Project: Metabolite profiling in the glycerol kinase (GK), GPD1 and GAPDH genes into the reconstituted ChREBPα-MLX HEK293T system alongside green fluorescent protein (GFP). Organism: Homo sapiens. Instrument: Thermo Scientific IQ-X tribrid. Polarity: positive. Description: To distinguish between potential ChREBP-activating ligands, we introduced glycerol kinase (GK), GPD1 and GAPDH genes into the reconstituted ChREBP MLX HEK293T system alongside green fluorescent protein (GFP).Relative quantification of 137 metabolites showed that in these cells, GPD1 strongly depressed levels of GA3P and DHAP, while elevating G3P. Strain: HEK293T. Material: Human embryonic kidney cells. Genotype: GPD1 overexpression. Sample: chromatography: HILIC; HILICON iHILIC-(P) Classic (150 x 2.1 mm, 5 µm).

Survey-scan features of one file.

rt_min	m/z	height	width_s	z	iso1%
3.93	201.087	1.8e5	9	-	-
3.93	422.214	1.6e5	11	1	27
3.93	137.059	1.1e5	8	-	-
3.93	350.121	1.0e5	9	-	-
3.93	182.081	9.3e4	8	-	-
3.93	713.371	8.7e4	10	1	36
3.93	72.081	6.6e4	21	-	-
3.93	231.225	6.3e4	15	-	-
3.93	570.458	5.4e4	23	-	-
3.93	193.002	4.7e4	21	-	-
3.93	71.050	4.4e4	6	-	-
3.93	225.196	3.5e4	59	-	-
3.93	163.133	3.4e4	21	-	-
3.95	102.128	2.7e5	40	-	-
3.95	199.144	9.8e4	12	-	-
3.95	366.096	8.4e4	11	-	-
3.95	233.089	5.7e4	15	-	-
3.95	216.137	3.8e4	6	-	-
3.98	152.022	2.4e5	9	-	-
3.98	86.071	1.3e5	11	-	-
3.98	136.048	1.2e5	9	-	-
3.98	309.152	4.8e4	6	-	-
3.98	179.049	4.0e4	24	-	-
4.00	115.063	5.2e5	12	-	-
4.00	114.071	4.6e5	11	1	13
4.00	228.122	1.4e5	9	-	-
4.00	114.074	9.4e4	11	-	-
4.00	310.148	7.8e4	9	-	-
4.00	214.144	6.4e4	18	-	-
4.03	114.070	5.4e5	12	1	11
4.03	162.022	4.4e5	11	1	8
4.03	114.072	1.6e5	12	-	-
4.03	115.087	1.4e5	15	-	-
4.03	345.112	5.3e4	6	-	-
4.05	325.154	1.2e5	12	-	-
4.05	279.132	8.9e4	9	-	-
4.08	203.103	4.8e5	12	1	9
4.08	186.076	1.3e5	15	-	-
4.08	355.173	1.0e5	8	-	-
4.08	366.153	7.9e4	6	-	-
